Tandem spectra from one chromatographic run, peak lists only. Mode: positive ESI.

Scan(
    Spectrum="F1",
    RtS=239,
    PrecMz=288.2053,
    peakList=[(103.054, 7), (130.066, 13), (144.068, 5), (146.072, 9), (147.073, 11), (158.064, 10), (159.069, 92), (160.077, 18), (162.058, 15), (164.891, 6), (168.082, 6), (172.079, 49), (173.089, 9), (174.061, 6), (175.064, 76), (176.071, 37), (178.051, 6), (183.070, 22), (184.080, 75), (185.089, 16), (186.065, 27), (187.073, 6), (188.073, 26), (189.084, 6), (192.069, 11), (198.096, 41), (199.096, 21), (200.114, 7), (202.088, 8), (212.105, 16), (214.118, 8), (224.106, 6), (226.127, 8), (240.142, 8), (268.174, 8), (286.182, 100)]
)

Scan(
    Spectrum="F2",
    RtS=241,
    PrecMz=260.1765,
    peakList=[(130.068, 6), (144.048, 5), (146.062, 8), (147.071, 8), (158.063, 20), (159.071, 100), (160.073, 16), (162.058, 29), (172.078, 34), (173.083, 8), (175.066, 35), (176.071, 8), (186.094, 54), (187.097, 5), (188.075, 8), (200.109, 5), (214.123, 6)]
)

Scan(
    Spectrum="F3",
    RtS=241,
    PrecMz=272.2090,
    peakList=[(159.070, 72), (160.077, 13), (168.083, 5), (172.080, 34), (173.085, 6), (175.063, 9), (184.078, 56), (185.084, 29), (186.088, 18), (198.093, 6), (270.187, 100)]
)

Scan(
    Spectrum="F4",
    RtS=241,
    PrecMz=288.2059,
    peakList=[(128.050, 5), (133.047, 5), (145.052, 5), (146.060, 9), (147.063, 6), (158.060, 8), (159.070, 41), (160.074, 20), (162.058, 23), (163.055, 6), (166.072, 5), (172.077, 19), (173.085, 6), (174.053, 6), (175.064, 55), (176.070, 8), (183.073, 11), (184.078, 24), (185.087, 11), (186.070, 8), (187.092, 5), (188.071, 21), (189.081, 11), (198.095, 17), (200.073, 8), (202.095, 10), (212.110, 9), (214.116, 6), (216.097, 5), (226.136, 8), (230.124, 6), (240.135, 8), (268.171, 7), (270.183, 8), (273.173, 9), (286.184, 100)]
)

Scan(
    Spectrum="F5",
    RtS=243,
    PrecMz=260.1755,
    peakList=[(146.063, 15), (147.071, 16), (158.063, 6), (159.071, 34), (160.074, 8), (162.057, 11), (172.079, 10), (175.066, 100), (176.071, 13), (186.090, 14), (188.073, 22), (189.077, 8), (258.178, 5)]
)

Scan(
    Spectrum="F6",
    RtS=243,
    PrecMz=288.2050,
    peakList=[(116.051, 6), (130.070, 7), (144.045, 4), (146.061, 6), (148.077, 6), (155.069, 5), (158.058, 10), (159.070, 59), (160.074, 14), (162.055, 21), (163.085, 5), (168.085, 6), (172.075, 26), (173.086, 7), (174.054, 8), (175.066, 38), (176.070, 6), (183.071, 7), (184.076, 42), (185.084, 10), (186.066, 22), (187.067, 5), (188.073, 31), (189.076, 10), (198.094, 31), (199.099, 9), (200.105, 10), (212.103, 6), (214.124, 5), (226.131, 5), (240.141, 15), (286.182, 100)]
)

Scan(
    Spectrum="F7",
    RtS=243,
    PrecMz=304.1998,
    peakList=[(116.051, 13), (146.080, 12), (147.075, 11), (151.060, 10), (158.062, 75), (159.071, 38), (160.072, 10), (174.054, 32), (175.064, 44), (176.072, 60), (177.075, 41), (178.043, 10), (184.072, 15), (186.060, 29), (187.059, 17), (198.096, 13), (199.120, 11), (200.072, 10), (201.076, 39), (202.091, 8), (214.087, 14), (216.128, 7), (242.117, 14), (255.090, 8), (256.177, 9), (257.171, 10), (272.163, 12), (284.198, 33), (286.183, 100), (287.189, 19), (288.201, 9), (302.174, 32)]
)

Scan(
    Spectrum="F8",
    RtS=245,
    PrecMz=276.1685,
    peakList=[(130.067, 4), (132.048, 6), (146.061, 17), (147.069, 18), (159.070, 28), (161.077, 5), (162.060, 8), (172.079, 14), (173.081, 8), (174.056, 5), (175.065, 100), (176.069, 15), (178.055, 8), (179.048, 8), (188.073, 28), (189.081, 5), (202.090, 7), (215.121, 4), (273.212, 14), (274.181, 99)]
)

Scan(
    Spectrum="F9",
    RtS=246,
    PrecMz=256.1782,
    peakList=[(115.044, 7), (118.072, 4), (128.046, 6), (130.168, 7), (132.044, 6), (133.042, 8), (136.088, 4), (144.046, 6), (147.068, 13), (159.068, 54), (160.082, 5), (161.083, 6), (162.056, 7), (172.078, 31), (173.089, 10), (174.058, 22), (175.064, 65), (176.073, 4), (183.062, 6), (184.075, 8), (185.080, 5), (186.056, 100), (187.067, 7), (188.077, 12), (189.087, 8), (198.092, 5), (200.076, 9), (201.082, 5), (202.090, 9), (212.106, 4), (227.805, 4)]
)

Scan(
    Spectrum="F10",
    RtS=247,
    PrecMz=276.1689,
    peakList=[(146.062, 15), (147.079, 5), (158.068, 4), (159.069, 33), (160.070, 6), (162.058, 10), (172.079, 18), (173.082, 8), (174.056, 7), (175.067, 62), (176.065, 10), (178.051, 18), (188.071, 16), (189.081, 11), (202.084, 14), (256.165, 5), (273.211, 7), (274.183, 100), (276.165, 21)]
)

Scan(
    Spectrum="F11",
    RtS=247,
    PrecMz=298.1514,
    peakList=[(158.064, 27), (159.070, 88), (161.083, 38), (162.062, 35), (172.081, 100), (173.077, 85), (175.064, 65), (183.072, 23), (184.080, 69), (198.100, 51), (200.111, 24), (212.115, 32), (266.150, 43), (296.211, 50)]
)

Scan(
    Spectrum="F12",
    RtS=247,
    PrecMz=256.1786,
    peakList=[(144.076, 4), (146.062, 29), (147.071, 12), (159.070, 19), (160.098, 5), (168.082, 5), (172.077, 18), (174.059, 6), (175.065, 72), (176.069, 9), (183.079, 6), (184.085, 13), (185.086, 18), (186.057, 100), (187.099, 6), (188.073, 31), (189.080, 8), (192.071, 12), (196.154, 5), (197.101, 6), (198.089, 16), (199.093, 5), (201.083, 6), (216.097, 5), (224.154, 4), (227.055, 5), (256.177, 11)]
)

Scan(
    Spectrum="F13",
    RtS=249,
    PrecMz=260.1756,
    peakList=[(146.064, 19), (147.070, 23), (175.066, 100), (176.070, 17), (186.057, 5), (188.074, 22), (189.078, 7)]
)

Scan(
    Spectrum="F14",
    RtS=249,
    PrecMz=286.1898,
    peakList=[(130.065, 13), (144.042, 8), (146.060, 10), (147.070, 7), (156.083, 8), (158.060, 17), (159.070, 100), (160.077, 21), (162.059, 33), (168.084, 16), (171.063, 11), (172.078, 37), (173.082, 14), (174.057, 25), (175.065, 35), (176.074, 30), (183.068, 35), (184.077, 90), (185.083, 21), (186.084, 38), (188.073, 18), (189.079, 7), (196.078, 9), (197.089, 7), (198.093, 97), (199.097, 17), (200.077, 14), (202.089, 6), (212.108, 18), (226.125, 16), (227.139, 6), (240.136, 16), (244.170, 5), (268.159, 7), (270.184, 7), (284.204, 20)]
)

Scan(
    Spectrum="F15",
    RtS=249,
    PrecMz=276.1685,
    peakList=[(146.061, 9), (147.067, 11), (158.060, 4), (159.069, 30), (160.074, 6), (162.058, 8), (173.091, 5), (175.065, 80), (176.071, 12), (186.092, 9), (188.074, 13), (189.079, 5), (200.107, 5), (202.087, 14), (273.208, 7), (274.183, 100), (276.166, 8)]
)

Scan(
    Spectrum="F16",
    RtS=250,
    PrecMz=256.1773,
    peakList=[(119.071, 5), (146.061, 18), (147.073, 16), (159.070, 26), (162.059, 6), (168.091, 4), (173.087, 6), (174.063, 9), (175.066, 100), (176.068, 4), (184.074, 18), (185.083, 13), (186.057, 83), (187.058, 6), (188.069, 25), (200.111, 4), (202.085, 4)]
)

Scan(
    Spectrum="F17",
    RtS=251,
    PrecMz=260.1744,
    peakList=[(146.063, 20), (147.071, 23), (175.067, 100), (176.069, 15), (188.074, 27), (189.079, 8)]
)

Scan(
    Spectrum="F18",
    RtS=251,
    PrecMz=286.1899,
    peakList=[(130.062, 10), (146.067, 8), (147.063, 6), (154.067, 12), (156.077, 8), (158.063, 31), (159.071, 69), (160.076, 29), (162.058, 21), (163.063, 9), (167.070, 6), (171.067, 10), (172.077, 45), (173.084, 8), (174.058, 13), (175.065, 42), (176.073, 9), (183.071, 28), (184.079, 68), (185.084, 20), (186.080, 15), (187.063, 6), (188.071, 17), (196.078, 8), (198.094, 100), (199.097, 15), (202.084, 11), (210.097, 7), (212.112, 15), (213.112, 5), (226.123, 13), (240.139, 14), (241.146, 11), (268.170, 19), (270.190, 7), (284.205, 19)]
)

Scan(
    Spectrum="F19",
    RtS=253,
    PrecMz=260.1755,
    peakList=[(146.063, 15), (147.070, 26), (175.067, 100), (176.069, 16), (186.059, 6), (188.074, 23), (189.078, 5), (258.183, 7)]
)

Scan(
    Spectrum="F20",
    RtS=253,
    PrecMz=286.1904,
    peakList=[(130.067, 12), (145.054, 5), (146.063, 8), (156.081, 13), (158.062, 25), (159.070, 100), (160.077, 20), (162.059, 24), (167.076, 5), (168.081, 8), (171.076, 7), (172.078, 37), (174.056, 12), (175.063, 46), (176.071, 15), (183.069, 34), (184.078, 82), (185.083, 27), (186.075, 5), (187.062, 11), (188.074, 15), (196.077, 9), (197.081, 4), (198.093, 82), (199.098, 27), (200.079, 9), (202.084, 6), (203.088, 5), (210.092, 5), (212.108, 24), (213.114, 5), (214.106, 4), (216.105, 10), (226.126, 15), (240.142, 12), (284.204, 11)]
)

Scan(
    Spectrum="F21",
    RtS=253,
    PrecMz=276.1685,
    peakList=[(146.064, 12), (147.073, 7), (159.067, 18), (160.076, 5), (162.057, 7), (172.079, 6), (175.065, 69), (176.068, 12), (178.050, 5), (186.093, 5), (188.075, 15), (202.088, 14), (273.207, 11), (274.184, 100), (276.166, 24)]
)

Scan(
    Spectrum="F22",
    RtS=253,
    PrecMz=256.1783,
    peakList=[(103.055, 4), (105.038, 8), (120.047, 9), (130.074, 5), (144.084, 5), (145.053, 6), (146.063, 21), (147.075, 8), (158.059, 7), (159.070, 84), (160.079, 15), (161.046, 5), (166.064, 4), (167.117, 5), (168.080, 24), (172.077, 27), (173.083, 17), (174.062, 9), (175.065, 66), (180.064, 6), (183.070, 4), (184.077, 66), (185.085, 20), (186.060, 100), (187.108, 5), (188.078, 12), (189.081, 11), (195.111, 5), (197.989, 6), (198.093, 11), (200.075, 5), (201.086, 5), (202.088, 9), (214.079, 6)]
)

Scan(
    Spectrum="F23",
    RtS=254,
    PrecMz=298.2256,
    peakList=[(117.056, 11), (118.065, 12), (120.054, 13), (143.091, 12), (145.057, 13), (146.060, 7), (156.083, 17), (158.064, 52), (159.069, 100), (160.076, 21), (172.078, 86), (173.081, 65), (176.075, 15), (183.070, 11), (184.081, 24), (185.085, 11), (196.086, 15), (198.132, 13), (199.102, 10), (200.111, 12), (206.051, 17), (210.101, 15), (211.101, 16), (211.216, 15), (212.116, 16), (216.098, 17), (217.139, 20), (223.087, 15), (238.126, 18), (296.207, 25)]
)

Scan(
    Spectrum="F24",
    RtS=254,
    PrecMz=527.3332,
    peakList=[(169.059, 9), (175.070, 5), (183.105, 9), (185.076, 8), (186.092, 7), (211.132, 23), (256.175, 8), (257.140, 6), (258.187, 26), (259.178, 9), (260.169, 18), (270.186, 100), (271.196, 9), (272.201, 38), (273.212, 9), (274.182, 6), (277.170, 5), (280.310, 7), (286.188, 8), (288.203, 6), (292.180, 6), (313.169, 4), (314.164, 9), (344.827, 5), (357.190, 17), (358.182, 7), (381.262, 16), (527.329, 15)]
)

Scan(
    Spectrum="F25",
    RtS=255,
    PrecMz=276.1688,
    peakList=[(146.062, 16), (147.070, 15), (159.070, 12), (162.056, 6), (175.065, 78), (176.069, 20), (188.073, 19), (189.079, 6), (202.091, 12), (273.209, 8), (274.184, 100)]
)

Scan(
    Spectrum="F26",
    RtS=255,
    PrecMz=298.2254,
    peakList=[(128.010, 8), (134.065, 10), (143.068, 11), (145.057, 11), (154.066, 13), (159.069, 100), (160.075, 38), (162.062, 12), (172.077, 62), (173.084, 59), (174.093, 10), (175.070, 12), (176.075, 29), (177.049, 10), (183.065, 12), (185.093, 8), (198.097, 27), (199.102, 9), (200.083, 8), (210.085, 18), (244.104, 8), (282.179, 10), (296.209, 18)]
)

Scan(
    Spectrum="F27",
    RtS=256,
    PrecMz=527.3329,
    peakList=[(152.071, 10), (169.050, 6), (185.085, 10), (187.058, 7), (211.128, 6), (212.133, 8), (216.135, 9), (242.090, 8), (256.292, 9), (258.168, 7), (260.184, 8), (270.188, 100), (272.206, 37), (274.184, 15), (286.189, 12), (288.193, 27), (311.176, 6), (313.165, 14), (314.152, 6), (344.968, 9), (357.186, 17), (381.271, 17), (383.255, 8), (448.036, 7), (525.472, 9)]
)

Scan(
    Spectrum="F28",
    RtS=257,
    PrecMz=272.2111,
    peakList=[(158.063, 4), (159.071, 70), (160.074, 16), (168.082, 10), (172.078, 45), (173.084, 11), (175.065, 6), (184.078, 71), (185.085, 39), (186.091, 15), (198.094, 8), (270.188, 100)]
)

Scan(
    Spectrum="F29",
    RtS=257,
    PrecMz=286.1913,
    peakList=[(130.064, 7), (144.048, 5), (145.053, 4), (146.064, 10), (156.081, 8), (158.061, 29), (159.071, 66), (160.076, 21), (162.057, 35), (170.064, 5), (171.074, 5), (172.077, 30), (173.083, 10), (174.057, 12), (175.064, 32), (176.071, 9), (183.069, 37), (184.078, 91), (185.086, 24), (186.085, 29), (187.067, 7), (188.075, 15), (189.077, 5), (196.077, 4), (198.093, 100), (199.097, 17), (200.096, 5), (202.091, 5), (212.108, 15), (226.125, 13), (240.139, 9), (241.145, 6), (268.171, 8), (284.202, 14)]
)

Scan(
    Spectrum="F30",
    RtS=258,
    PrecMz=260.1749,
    peakList=[(146.061, 13), (147.069, 17), (174.058, 5), (175.064, 79), (176.065, 12), (186.057, 100), (187.062, 14), (188.073, 27), (189.076, 11), (200.073, 7), (201.081, 4), (202.086, 5), (258.151, 64)]
)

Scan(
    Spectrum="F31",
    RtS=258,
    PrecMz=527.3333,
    peakList=[(169.058, 6), (185.084, 6), (186.062, 7), (211.129, 8), (229.143, 11), (234.081, 6), (239.081, 8), (258.152, 8), (260.174, 6), (270.188, 100), (271.196, 20), (272.200, 86), (274.175, 6), (275.189, 15), (286.169, 7), (288.194, 26), (293.173, 7), (318.163, 5), (357.189, 12), (358.192, 6), (381.263, 19), (382.220, 6), (450.183, 9), (514.325, 7)]
)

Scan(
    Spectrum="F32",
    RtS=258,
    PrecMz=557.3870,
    peakList=[(92.049, 6), (159.072, 6), (173.077, 6), (183.087, 4), (226.124, 4), (245.170, 7), (268.766, 5), (269.174, 6), (270.187, 86), (271.191, 14), (272.203, 59), (274.179, 14), (276.152, 6), (280.127, 6), (282.147, 5), (284.196, 12), (286.181, 100), (287.186, 12), (288.195, 35), (296.182, 4), (299.218, 5), (306.104, 6), (364.243, 4), (384.141, 5), (467.550, 8)]
)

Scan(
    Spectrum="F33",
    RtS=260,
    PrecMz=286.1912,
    peakList=[(130.069, 10), (146.064, 8), (147.066, 7), (156.086, 8), (158.062, 31), (159.071, 100), (160.077, 17), (162.057, 46), (170.067, 7), (172.079, 48), (173.083, 12), (174.056, 14), (175.066, 43), (176.070, 18), (177.067, 4), (183.069, 32), (184.077, 62), (185.087, 31), (186.083, 31), (188.076, 11), (189.080, 6), (196.085, 6), (198.094, 83), (199.099, 14), (200.107, 4), (202.089, 6), (211.099, 5), (212.109, 17), (213.116, 7), (226.128, 10), (228.140, 4), (240.141, 15), (241.143, 6), (268.172, 13), (270.190, 9), (284.205, 20)]
)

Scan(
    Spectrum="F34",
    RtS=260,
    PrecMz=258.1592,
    peakList=[(146.064, 21), (147.071, 11), (174.058, 9), (175.065, 73), (176.071, 8), (186.057, 100), (187.061, 10), (188.072, 20), (189.077, 6), (200.072, 7), (201.078, 7), (202.087, 5)]
)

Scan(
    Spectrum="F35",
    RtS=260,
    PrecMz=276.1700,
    peakList=[(147.069, 9), (159.073, 9), (160.075, 5), (161.073, 5), (173.084, 6), (175.065, 52), (176.069, 9), (186.093, 5), (188.074, 10), (273.209, 20), (274.186, 100)]
)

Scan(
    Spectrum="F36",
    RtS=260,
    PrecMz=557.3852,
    peakList=[(185.085, 4), (186.049, 4), (233.088, 4), (270.186, 77), (271.192, 17), (272.203, 100), (273.207, 12), (274.184, 5), (284.207, 5), (286.184, 50), (287.188, 11), (288.199, 35), (289.207, 9), (296.205, 4), (342.063, 5), (358.174, 5)]
)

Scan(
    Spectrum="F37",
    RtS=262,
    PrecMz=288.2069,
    peakList=[(130.066, 6), (146.059, 8), (156.082, 5), (158.064, 22), (159.071, 95), (160.075, 21), (162.057, 32), (163.062, 7), (172.077, 27), (173.083, 10), (174.056, 7), (175.065, 32), (176.071, 9), (183.071, 20), (184.076, 33), (185.085, 7), (186.089, 27), (187.094, 4), (188.073, 15), (196.076, 4), (198.093, 43), (199.099, 14), (202.091, 8), (212.106, 8), (214.123, 7), (226.128, 5), (240.140, 9), (270.188, 8), (286.184, 100)]
)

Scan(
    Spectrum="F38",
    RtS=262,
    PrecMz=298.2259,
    peakList=[(116.051, 9), (130.066, 11), (132.044, 10), (142.063, 7), (146.063, 16), (158.072, 8), (159.073, 50), (160.073, 5), (172.079, 100), (173.087, 25), (174.059, 8), (175.061, 5), (180.081, 5), (183.073, 8), (184.080, 5), (185.021, 7), (185.087, 8), (186.092, 17), (187.106, 7), (188.075, 7), (190.060, 10), (196.082, 10), (197.092, 8), (198.096, 13), (210.928, 5), (212.112, 17), (214.115, 5), (224.111, 6), (226.131, 7), (228.141, 10), (238.126, 5), (239.081, 8), (255.150, 8), (281.923, 7), (296.204, 23)]
)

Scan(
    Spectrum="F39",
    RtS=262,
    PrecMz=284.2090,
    peakList=[(105.037, 5), (130.067, 9), (132.046, 5), (145.055, 5), (146.061, 10), (156.081, 7), (158.063, 53), (159.069, 95), (160.078, 21), (162.058, 28), (171.072, 5), (172.078, 35), (173.077, 13), (174.057, 25), (175.065, 38), (176.075, 13), (183.071, 31), (184.077, 81), (185.084, 28), (186.066, 26), (188.075, 12), (189.083, 4), (198.093, 100), (199.098, 14), (200.079, 9), (201.080, 4), (202.093, 8), (212.109, 25), (213.112, 5), (226.127, 15), (240.140, 23), (244.173, 4), (268.166, 4)]
)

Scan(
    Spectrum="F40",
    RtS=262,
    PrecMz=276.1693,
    peakList=[(146.062, 12), (147.070, 12), (158.057, 5), (159.070, 19), (160.074, 16), (161.078, 5), (172.071, 8), (173.081, 7), (175.065, 75), (176.064, 9), (187.093, 4), (188.072, 24), (189.081, 5), (202.091, 5), (273.207, 57), (274.189, 100), (276.171, 5)]
)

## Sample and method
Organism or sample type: Pseudomonas aeruginosa
Acquired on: microTOF LC
Sample: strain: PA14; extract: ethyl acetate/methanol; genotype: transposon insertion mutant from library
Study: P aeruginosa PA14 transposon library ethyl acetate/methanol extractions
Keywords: proteomics
